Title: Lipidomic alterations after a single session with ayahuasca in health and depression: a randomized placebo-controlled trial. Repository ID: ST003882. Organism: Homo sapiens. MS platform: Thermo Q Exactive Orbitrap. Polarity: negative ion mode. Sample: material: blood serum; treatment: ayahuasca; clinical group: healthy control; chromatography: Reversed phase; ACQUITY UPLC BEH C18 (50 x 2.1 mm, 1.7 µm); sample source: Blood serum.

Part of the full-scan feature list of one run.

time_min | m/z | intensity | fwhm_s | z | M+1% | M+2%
5.46 | 479.323 | 1.2e5 | 11 | - | - | -
5.46 | 343.177 | 1.2e5 | 13 | - | - | -
5.46 | 483.263 | 1.1e5 | 11 | - | - | -
5.46 | 301.078 | 9.2e4 | 15 | - | - | -
5.47 | 615.324 | 5.0e5 | 7 | 1 | 56 | -
5.47 | 585.510 | 4.4e5 | 6 | 1 | 35 | -
5.47 | 613.541 | 3.7e5 | 6 | - | - | -
5.47 | 319.034 | 2.4e5 | 6 | - | - | -
5.47 | 437.276 | 2.2e5 | 11 | - | - | -
5.47 | 661.527 | 2.1e5 | 6 | - | - | -
5.47 | 198.052 | 2.0e5 | 7 | - | - | -
5.47 | 201.077 | 1.7e5 | 9 | - | - | -
5.47 | 382.013 | 1.6e5 | 27 | - | - | -
5.47 | 285.207 | 1.6e5 | 10 | - | - | -
5.47 | 689.558 | 1.5e5 | 7 | - | - | -
5.47 | 243.160 | 1.5e5 | 9 | - | - | -
5.47 | 283.192 | 1.4e5 | 7 | - | - | -
5.47 | 469.308 | 1.4e5 | 4 | - | - | -
5.47 | 300.262 | 1.3e5 | 9 | - | - | -
5.47 | 203.093 | 1.2e5 | 6 | - | - | -
5.47 | 361.013 | 1.2e5 | 15 | - | - | -
5.47 | 333.156 | 1.1e5 | 11 | - | - | -
5.47 | 510.329 | 1.0e5 | 5 | - | - | -
5.48 | 591.280 | 4.6e5 | 9 | 1 | 59 | 54
5.48 | 265.148 | 2.5e5 | 9 | - | - | -
5.48 | 471.282 | 2.2e5 | 10 | - | - | -
5.48 | 337.236 | 2.1e5 | 9 | - | - | -
5.48 | 207.012 | 2.0e5 | 9 | - | - | -
5.48 | 304.964 | 1.9e5 | 7 | - | - | -
5.48 | 173.118 | 1.6e5 | 13 | - | - | -
5.48 | 366.994 | 1.6e5 | 12 | - | - | -
5.48 | 430.992 | 1.5e5 | 7 | - | - | -
5.48 | 185.028 | 1.5e5 | 8 | - | - | -
5.48 | 223.028 | 1.4e5 | 5 | - | - | -
5.48 | 117.056 | 1.3e5 | 23 | - | - | -
5.48 | 267.233 | 1.3e5 | 37 | - | - | -
5.48 | 153.092 | 1.1e5 | 9 | - | - | -
5.49 | 513.303 | 4.2e5 | 9 | - | - | -
5.49 | 134.865 | 2.3e5 | 20 | - | - | -
5.49 | 816.577 | 2.2e5 | 21 | - | - | -
5.49 | 125.097 | 1.7e5 | 23 | - | - | -
5.49 | 423.385 | 1.6e5 | 10 | - | - | -
5.49 | 315.145 | 1.6e5 | 14 | - | - | -
5.49 | 141.062 | 1.3e5 | 30 | - | - | -
5.51 | 540.322 | 5.4e5 | 4 | 1 | 54 | -
5.51 | 618.299 | 4.4e5 | 9 | 1 | 52 | -
5.51 | 280.974 | 3.6e5 | 13 | - | - | -
5.51 | 354.013 | 2.7e5 | 9 | - | - | -
5.51 | 198.048 | 2.1e5 | 10 | - | - | -
5.51 | 365.032 | 2.0e5 | 4 | - | - | -
5.51 | 474.854 | 1.6e5 | 8 | - | - | -
5.51 | 401.218 | 1.1e5 | 14 | - | - | -
5.51 | 188.972 | 9.2e4 | 5 | - | - | -
5.52 | 375.996 | 2.3e5 | 26 | - | - | -
5.52 | 496.313 | 2.3e5 | 12 | - | - | -
5.52 | 200.945 | 1.4e5 | 7 | - | - | -
5.52 | 270.252 | 1.2e5 | 23 | - | - | -
5.52 | 257.240 | 1.1e5 | 12 | - | - | -
5.52 | 216.915 | 1.1e5 | 7 | - | - | -
5.52 | 375.294 | 9.2e4 | 20 | - | - | -
5.52 | 275.026 | 9.0e4 | 85 | - | - | -
5.53 | 375.894 | 1.2e5 | 77 | - | - | -
5.53 | 314.915 | 1.1e5 | 11 | - | - | -
5.55 | 142.910 | 1.0e5 | 7 | - | - | -
5.57 | 371.868 | 1.4e5 | 43 | - | - | -
5.58 | 121.944 | 3.6e5 | 115 | - | - | -
5.58 | 130.992 | 1.5e5 | 16 | - | - | -
5.58 | 183.005 | 8.3e4 | 10 | - | - | -
5.59 | 287.912 | 2.6e5 | 115 | - | - | -
5.59 | 564.330 | 1.5e5 | 8 | - | - | -
5.59 | 224.023 | 8.5e4 | 19 | - | - | -
5.62 | 660.350 | 2.0e5 | 9 | 1 | 43 | -
5.62 | 483.263 | 8.6e4 | 13 | - | - | -
5.63 | 233.979 | 8.5e4 | 26 | - | - | -
5.63 | 336.894 | 8.1e4 | 13 | - | - | -
5.63 | 490.874 | 8.0e4 | 7 | - | - | -
5.64 | 216.918 | 1.5e5 | 67 | - | - | -
5.64 | 433.955 | 9.5e4 | 4 | - | - | -
5.64 | 227.129 | 8.1e4 | 4 | - | - | -
5.65 | 146.972 | 1.3e5 | 7 | - | - | -
5.65 | 435.861 | 8.7e4 | 47 | - | - | -
5.65 | 364.928 | 8.0e4 | 33 | - | - | -
5.66 | 597.218 | 8.7e4 | 15 | - | - | -
5.66 | 290.906 | 8.1e4 | 12 | - | - | -
5.69 | 125.900 | 1.2e5 | 9 | - | - | -
5.70 | 229.144 | 8.7e4 | 18 | - | - | -
5.71 | 209.969 | 4.1e5 | 112 | - | - | -
5.71 | 140.986 | 8.8e4 | 12 | - | - | -
5.72 | 140.973 | 9.7e4 | 9 | - | - | -
5.72 | 457.998 | 8.2e4 | 24 | - | - | -
5.74 | 415.307 | 2.1e5 | 8 | 1 | 41 | -
5.75 | 373.898 | 1.7e5 | 111 | - | - | -
5.76 | 155.108 | 8.7e4 | 58 | - | - | -
5.77 | 360.193 | 1.3e5 | 6 | - | - | -
5.77 | 146.972 | 1.3e5 | 19 | - | - | -
5.81 | 141.012 | 2.7e5 | 25 | - | - | -
5.82 | 523.257 | 9.9e4 | 8 | - | - | -
5.84 | 256.919 | 1.3e5 | 27 | - | - | -
5.85 | 385.971 | 1.2e5 | 111 | - | - | -
5.85 | 146.960 | 1.2e5 | 6 | - | - | -
5.85 | 301.166 | 9.2e4 | 15 | - | - | -
5.85 | 418.913 | 8.6e4 | 10 | - | - | -
5.86 | 294.888 | 1.5e5 | 49 | - | - | -
5.86 | 421.300 | 1.1e5 | 7 | - | - | -
5.86 | 116.080 | 8.4e4 | 4 | - | - | -
5.87 | 442.867 | 1.1e5 | 26 | - | - | -
5.87 | 591.279 | 9.1e4 | 17 | - | - | -
5.88 | 689.558 | 2.1e5 | 5 | - | - | -
5.90 | 140.972 | 1.4e5 | 24 | - | - | -
5.91 | 614.985 | 1.1e5 | 26 | - | - | -
5.91 | 412.950 | 8.2e4 | 48 | - | - | -
5.93 | 171.066 | 8.1e4 | 23 | - | - | -
5.95 | 125.900 | 9.3e4 | 13 | - | - | -
5.97 | 476.985 | 1.1e5 | 49 | - | - | -
5.98 | 279.918 | 1.1e5 | 9 | - | - | -
5.98 | 406.936 | 8.4e4 | 42 | - | - | -
5.99 | 216.989 | 1.3e5 | 92 | - | - | -
5.99 | 490.873 | 1.2e5 | 18 | - | - | -
5.99 | 157.051 | 8.6e4 | 65 | - | - | -
6.01 | 415.307 | 3.7e5 | 10 | 1 | 26 | -
6.02 | 423.384 | 1.1e5 | 35 | - | - | -
6.02 | 369.301 | 9.1e4 | 60 | - | - | -
6.03 | 223.798 | 9.9e4 | 61 | - | - | -
6.04 | 197.963 | 1.7e5 | 104 | - | - | -
6.04 | 474.854 | 1.1e5 | 26 | - | - | -
6.04 | 418.913 | 8.5e4 | 15 | - | - | -
6.06 | 391.908 | 4.8e5 | 114 | - | - | -
6.06 | 141.011 | 2.8e5 | 16 | - | - | -
6.06 | 217.088 | 1.3e5 | 77 | - | - | -
6.06 | 396.983 | 9.1e4 | 102 | - | - | -
6.07 | 442.980 | 1.1e5 | 105 | - | - | -
6.07 | 431.229 | 9.1e4 | 43 | - | - | -
6.08 | 301.129 | 8.0e4 | 7 | - | - | -
6.09 | 264.946 | 1.6e5 | 54 | - | - | -
6.09 | 356.977 | 8.6e4 | 47 | - | - | -
6.10 | 209.004 | 8.1e4 | 28 | - | - | -
6.12 | 141.012 | 2.5e5 | 21 | - | - | -
6.12 | 147.963 | 1.6e5 | 114 | - | - | -
6.13 | 480.309 | 2.1e5 | 7 | 1 | 29 | -
6.13 | 234.976 | 8.3e4 | 10 | - | - | -
6.14 | 309.280 | 2.0e5 | 8 | - | - | -
6.15 | 176.981 | 1.0e5 | 68 | - | - | -
6.15 | 157.036 | 9.0e4 | 10 | - | - | -
6.17 | 441.018 | 1.6e5 | 42 | - | - | -
6.18 | 624.236 | 1.3e5 | 99 | 1 | 41 | -
6.18 | 146.972 | 1.1e5 | 15 | - | - | -
6.18 | 142.910 | 9.2e4 | 29 | - | - | -
6.18 | 569.222 | 8.4e4 | 13 | - | - | -
6.19 | 604.362 | 1.4e5 | 10 | - | - | -
6.19 | 375.294 | 8.9e4 | 57 | - | - | -
6.20 | 217.091 | 1.1e5 | 8 | - | - | -
6.20 | 301.166 | 8.3e4 | 10 | - | - | -
6.23 | 141.012 | 2.6e5 | 19 | - | - | -
6.23 | 216.919 | 1.4e5 | 18 | - | - | -
6.23 | 140.972 | 1.3e5 | 32 | - | - | -
6.23 | 111.020 | 8.2e4 | 29 | - | - | -
6.25 | 269.013 | 1.0e5 | 84 | - | - | -
6.25 | 591.280 | 8.8e4 | 8 | - | - | -
6.25 | 375.166 | 8.1e4 | 30 | - | - | -
6.26 | 391.297 | 1.0e5 | 7 | - | - | -
6.29 | 242.176 | 3.7e5 | 7 | - | - | -
6.29 | 278.001 | 2.9e5 | 117 | - | - | -
6.29 | 175.098 | 8.2e4 | 35 | - | - | -
6.31 | 274.962 | 8.6e4 | 46 | - | - | -
6.31 | 457.998 | 8.3e4 | 56 | - | - | -
6.33 | 255.961 | 8.6e4 | 89 | - | - | -
6.34 | 328.959 | 2.7e5 | 116 | - | - | -
6.34 | 146.972 | 1.3e5 | 20 | - | - | -
6.34 | 183.033 | 8.5e4 | 12 | - | - | -
6.35 | 188.898 | 2.0e5 | 66 | - | - | -
6.35 | 141.062 | 1.3e5 | 14 | - | - | -
6.35 | 512.838 | 8.3e4 | 30 | - | - | -
6.36 | 270.899 | 1.1e5 | 116 | - | - | -
6.39 | 203.983 | 1.1e5 | 62 | - | - | -
6.40 | 469.885 | 1.3e5 | 47 | - | - | -
6.40 | 145.087 | 9.1e4 | 23 | - | - | -
6.40 | 255.124 | 8.4e4 | 67 | - | - | -
6.40 | 926.610 | 8.2e4 | 36 | - | - | -
6.41 | 360.017 | 1.4e5 | 17 | - | - | -
6.41 | 188.035 | 1.3e5 | 101 | - | - | -
6.41 | 165.041 | 8.0e4 | 12 | - | - | -
6.44 | 430.836 | 1.1e5 | 60 | - | - | -
6.44 | 224.023 | 8.8e4 | 42 | - | - | -
6.45 | 279.918 | 1.7e5 | 10 | - | - | -
6.45 | 285.207 | 9.0e4 | 24 | - | - | -
6.46 | 345.156 | 9.6e4 | 13 | - | - | -
6.46 | 234.929 | 8.4e4 | 21 | - | - | -
6.47 | 141.012 | 2.4e5 | 7 | - | - | -
6.47 | 532.982 | 1.2e5 | 59 | - | - | -
6.49 | 316.925 | 8.3e4 | 10 | - | - | -
6.50 | 178.963 | 9.4e4 | 68 | - | - | -
6.52 | 348.876 | 1.6e5 | 91 | - | - | -
6.52 | 449.204 | 1.0e5 | 7 | - | - | -
6.52 | 300.263 | 8.0e4 | 27 | - | - | -
6.54 | 141.011 | 2.3e5 | 9 | - | - | -
6.54 | 389.182 | 8.7e4 | 15 | - | - | -
6.56 | 538.999 | 1.7e5 | 112 | - | - | -
6.56 | 344.999 | 9.2e4 | 77 | - | - | -
6.57 | 112.002 | 9.0e4 | 116 | - | - | -
6.59 | 580.362 | 1.5e5 | 10 | 1 | 35 | -
